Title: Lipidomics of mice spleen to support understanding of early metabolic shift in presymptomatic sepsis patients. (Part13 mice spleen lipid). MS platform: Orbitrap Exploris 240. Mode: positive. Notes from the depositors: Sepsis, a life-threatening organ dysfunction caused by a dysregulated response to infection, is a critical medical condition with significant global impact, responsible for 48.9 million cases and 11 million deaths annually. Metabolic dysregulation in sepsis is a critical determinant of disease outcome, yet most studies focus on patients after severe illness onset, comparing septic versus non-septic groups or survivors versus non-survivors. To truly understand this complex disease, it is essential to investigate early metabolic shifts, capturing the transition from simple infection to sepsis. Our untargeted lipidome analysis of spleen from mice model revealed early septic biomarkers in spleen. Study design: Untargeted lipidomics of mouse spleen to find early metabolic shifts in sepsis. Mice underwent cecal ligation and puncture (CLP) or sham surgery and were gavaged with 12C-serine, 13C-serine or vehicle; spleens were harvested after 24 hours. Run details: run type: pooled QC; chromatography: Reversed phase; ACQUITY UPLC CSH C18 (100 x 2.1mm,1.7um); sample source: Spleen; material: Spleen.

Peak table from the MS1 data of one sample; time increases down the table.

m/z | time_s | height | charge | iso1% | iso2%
462.147 | 194 | 9.4e5 | - | - | -
281.053 | 194 | 9.0e5 | - | - | -
536.220 | 194 | 8.0e5 | - | - | -
527.160 | 194 | 8.0e5 | - | - | -
433.084 | 194 | 7.7e5 | - | - | -
341.019 | 194 | 7.6e5 | - | - | -
635.129 | 195 | 3.3e6 | 1 | 59 | 47
523.096 | 195 | 2.4e6 | 1 | 49 | -
672.217 | 195 | 2.0e6 | - | - | -
651.102 | 195 | 1.8e6 | 1 | 63 | 49
203.086 | 195 | 1.8e6 | - | - | -
227.450 | 195 | 5.0e5 | - | - | -
475.004 | 195 | 4.9e5 | - | - | -
658.202 | 196 | 3.9e6 | 1 | 64 | 46
686.235 | 196 | 2.9e6 | 1 | 63 | 38
595.134 | 196 | 2.5e6 | 1 | 53 | -
575.105 | 196 | 2.3e6 | 1 | 54 | 49
673.221 | 196 | 1.7e6 | - | - | -
976.532 | 196 | 7.8e5 | 1 | 54 | -
549.415 | 196 | 6.9e5 | - | - | -
563.073 | 196 | 4.9e5 | - | - | -
537.148 | 196 | 4.1e6 | - | - | -
415.037 | 196 | 3.1e6 | 1 | 37 | 24
391.284 | 196 | 3.0e6 | 1 | 23 | -
464.373 | 196 | 1.8e6 | - | - | -
536.165 | 196 | 9.5e5 | - | - | -
621.102 | 196 | 8.2e5 | - | - | -
579.197 | 196 | 6.8e5 | - | - | -
436.342 | 196 | 5.1e5 | - | - | -
524.131 | 197 | 6.0e6 | 1 | 49 | 31
582.208 | 197 | 3.9e6 | 1 | 52 | 37
559.131 | 197 | 2.8e6 | 1 | 49 | 31
580.194 | 197 | 7.9e5 | - | - | -
834.273 | 197 | 7.4e5 | - | - | -
507.103 | 198 | 4.2e6 | 1 | 40 | 31
431.068 | 198 | 3.1e6 | 1 | 43 | 26
596.223 | 198 | 2.4e6 | 1 | 50 | 27
642.210 | 198 | 1.3e6 | 1 | 52 | 39
505.086 | 198 | 8.9e5 | - | - | -
835.275 | 198 | 6.8e5 | 1 | 78 | -
806.243 | 198 | 6.7e5 | - | - | -
807.244 | 198 | 5.7e5 | - | - | -
506.086 | 198 | 4.9e5 | - | - | -
552.161 | 198 | 4.8e5 | - | - | -
670.242 | 198 | 4.5e6 | 1 | 60 | 35
649.124 | 198 | 2.9e6 | 1 | 61 | 53
684.258 | 198 | 2.6e6 | 1 | 55 | 31
241.074 | 198 | 9.3e5 | - | - | -
653.126 | 198 | 7.7e5 | 1 | 58 | -
633.149 | 199 | 3.6e6 | 1 | 51 | 41
764.159 | 199 | 1.8e6 | 1 | 74 | 59
690.161 | 199 | 1.8e6 | 1 | 40 | -
671.135 | 199 | 7.4e5 | 1 | 45 | 39
716.193 | 200 | 5.6e5 | 1 | 55 | -
259.190 | 200 | 4.9e6 | 1 | 15 | -
241.180 | 200 | 1.1e6 | - | - | -
763.606 | 200 | 9.9e5 | 1 | 64 | -
388.342 | 200 | 8.1e5 | - | - | -
430.389 | 201 | 3.8e6 | 1 | 27 | 5
840.157 | 201 | 2.9e6 | 1 | 70 | 75
409.271 | 201 | 2.8e6 | 1 | 30 | 6
896.220 | 201 | 1.3e6 | 1 | 83 | 79
690.138 | 202 | 2.2e6 | 1 | 63 | 49
868.188 | 202 | 7.7e5 | 1 | 74 | 64
588.447 | 203 | 7.6e5 | 1 | 30 | -
558.204 | 203 | 5.1e5 | 1 | 42 | 25
613.145 | 204 | 1.1e6 | - | - | -
524.130 | 204 | 8.7e5 | 1 | 47 | 37
778.212 | 205 | 5.0e6 | 1 | 71 | 56
452.446 | 205 | 1.1e6 | 1 | 31 | -
582.171 | 205 | 6.1e5 | 1 | 50 | 37
834.275 | 205 | 5.5e5 | 1 | 84 | 64
482.173 | 206 | 1.8e6 | 1 | 31 | -
506.209 | 206 | 1.6e6 | 1 | 43 | 26
221.084 | 206 | 1.5e6 | - | - | -
499.107 | 206 | 1.3e6 | 1 | 49 | 34
375.096 | 206 | 9.5e5 | 1 | 23 | -
483.133 | 206 | 5.8e5 | - | - | -
299.062 | 207 | 6.6e6 | - | - | -
649.124 | 207 | 3.6e6 | 1 | 55 | 27
633.148 | 207 | 3.5e6 | 1 | 63 | -
461.151 | 207 | 3.3e6 | 1 | 42 | 26
298.082 | 207 | 2.5e6 | - | - | -
281.051 | 207 | 1.9e6 | 1 | 19 | 12
239.095 | 207 | 1.7e6 | - | - | -
299.078 | 207 | 1.7e6 | 1 | 14 | -
300.061 | 207 | 1.2e6 | - | - | -
301.058 | 207 | 8.2e5 | - | - | -
642.206 | 207 | 5.7e5 | - | - | -
362.298 | 207 | 6.6e6 | 2 | 46 | -
670.242 | 207 | 6.2e6 | 1 | 56 | -
429.089 | 207 | 5.8e6 | 1 | 38 | 25
684.257 | 207 | 5.4e6 | 1 | 57 | -
503.107 | 207 | 3.6e6 | 1 | 47 | 33
202.078 | 207 | 3.2e6 | 1 | 13 | -
447.099 | 207 | 2.7e6 | 1 | 40 | 25
225.043 | 207 | 8.0e5 | - | - | -
203.086 | 207 | 6.9e5 | - | - | -
563.074 | 208 | 1.9e6 | 1 | 42 | 36
579.105 | 208 | 1.8e6 | 1 | 40 | 38
640.231 | 208 | 1.6e6 | 1 | 51 | -
415.037 | 208 | 1.5e6 | 1 | 39 | 22
697.099 | 208 | 8.2e5 | 1 | 53 | 39
657.192 | 208 | 6.5e5 | - | - | -
435.063 | 208 | 5.2e5 | - | - | -
651.102 | 209 | 6.7e6 | 1 | 62 | 51
672.218 | 209 | 5.7e6 | 1 | 69 | 46
523.096 | 209 | 3.3e6 | 1 | 39 | 30
686.234 | 209 | 2.9e6 | 1 | 63 | 50
475.003 | 209 | 1.0e6 | - | - | -
644.188 | 209 | 5.9e5 | - | - | -
655.196 | 209 | 5.6e5 | - | - | -
476.003 | 209 | 5.1e5 | - | - | -
674.287 | 209 | 9.6e5 | - | - | -
690.160 | 209 | 7.9e5 | 1 | 34 | -
747.377 | 209 | 5.1e5 | - | - | -
688.162 | 210 | 1.6e6 | - | - | -
671.135 | 211 | 1.1e6 | 1 | 64 | 43
716.193 | 211 | 6.7e5 | 1 | 69 | -
778.212 | 211 | 4.1e6 | - | - | -
653.126 | 211 | 8.2e5 | - | - | -
512.467 | 211 | 6.4e5 | 1 | 32 | -
654.128 | 211 | 5.6e5 | 1 | 67 | -
746.203 | 212 | 9.2e5 | 1 | 76 | 45
558.406 | 212 | 5.5e5 | - | - | -
690.140 | 213 | 4.9e6 | 1 | 57 | 46
718.170 | 213 | 9.8e5 | - | - | -
806.243 | 213 | 5.6e5 | 1 | 81 | 59
720.170 | 213 | 5.0e5 | - | - | -
896.219 | 213 | 5.8e5 | 1 | 67 | 63
546.407 | 214 | 2.9e6 | 1 | 42 | -
473.318 | 214 | 1.3e6 | 1 | 34 | -
672.242 | 214 | 6.1e5 | - | - | -
842.159 | 214 | 4.8e5 | - | - | -
565.161 | 215 | 1.3e6 | - | - | -
584.452 | 215 | 9.7e5 | - | - | -
640.231 | 215 | 5.5e5 | - | - | -
841.159 | 215 | 5.2e5 | - | - | -
297.082 | 215 | 6.7e6 | 1 | 20 | 18
559.074 | 215 | 6.5e6 | 1 | 45 | 34
281.052 | 215 | 4.3e6 | 1 | 22 | 12
368.425 | 215 | 4.1e6 | 1 | 28 | -
300.061 | 215 | 3.7e6 | - | - | -
225.043 | 215 | 3.5e6 | - | - | -
301.058 | 215 | 2.5e6 | 1 | 17 | -
631.195 | 215 | 2.1e6 | - | - | -
564.161 | 215 | 1.8e6 | - | - | -
552.160 | 215 | 1.7e6 | 1 | 50 | -
543.101 | 215 | 1.6e6 | 1 | 55 | 37
224.063 | 215 | 1.4e6 | - | - | -
248.059 | 215 | 1.1e6 | - | - | -
505.086 | 215 | 1.0e6 | 1 | 37 | 44
227.022 | 215 | 9.6e5 | - | - | -
595.157 | 215 | 8.7e5 | - | - | -
489.056 | 215 | 8.7e5 | - | - | -
658.227 | 215 | 8.1e5 | - | - | -
225.061 | 215 | 7.4e5 | - | - | -
341.109 | 215 | 6.4e5 | - | - | -
227.450 | 215 | 6.1e5 | - | - | -
226.042 | 215 | 5.4e5 | - | - | -
288.922 | 215 | 5.3e5 | - | - | -
563.073 | 215 | 5.2e5 | - | - | -
203.086 | 216 | 1.5e6 | - | - | -
388.394 | 216 | 1.2e6 | 1 | 34 | -
283.030 | 216 | 6.4e5 | - | - | -
633.150 | 216 | 4.8e5 | - | - | -
853.232 | 217 | 1.3e6 | 1 | 65 | -
852.231 | 217 | 1.3e6 | - | - | -
688.198 | 217 | 9.4e5 | - | - | -
838.179 | 217 | 8.7e5 | - | - | -
839.179 | 217 | 8.3e5 | 1 | 81 | -
803.142 | 217 | 5.4e5 | 1 | 49 | 85
300.145 | 217 | 4.9e5 | - | - | -
499.107 | 217 | 1.4e6 | - | - | -
500.108 | 217 | 7.4e5 | - | - | -
632.193 | 217 | 6.3e5 | - | - | -
535.134 | 217 | 5.8e5 | - | - | -
355.070 | 218 | 6.8e6 | 1 | 30 | 18
373.098 | 218 | 2.4e6 | - | - | -
723.588 | 218 | 5.8e6 | 1 | 43 | 12
362.298 | 218 | 3.2e6 | 2 | 41 | -
688.162 | 219 | 3.4e6 | 1 | 57 | 44
312.326 | 220 | 1.1e6 | 1 | 24 | -
716.193 | 220 | 4.9e5 | 1 | 73 | -
562.402 | 220 | 1.2e6 | 1 | 35 | -
489.313 | 220 | 5.5e5 | 1 | 30 | -
781.210 | 220 | 5.0e5 | 1 | 51 | 15
504.360 | 222 | 5.9e6 | 1 | 36 | -
518.376 | 222 | 2.8e6 | 1 | 32 | -
763.181 | 222 | 1.7e6 | 1 | 76 | 41
481.284 | 222 | 1.6e6 | - | - | -
745.153 | 222 | 8.6e5 | - | - | -
497.258 | 222 | 7.9e5 | - | - | -
582.208 | 222 | 5.4e5 | - | - | -
761.275 | 224 | 6.0e6 | - | - | -
227.022 | 224 | 4.5e6 | - | - | -
726.141 | 225 | 6.6e6 | - | - | -
652.146 | 225 | 5.2e6 | - | - | -
225.060 | 225 | 4.4e6 | - | - | -
281.051 | 225 | 3.5e6 | - | - | -
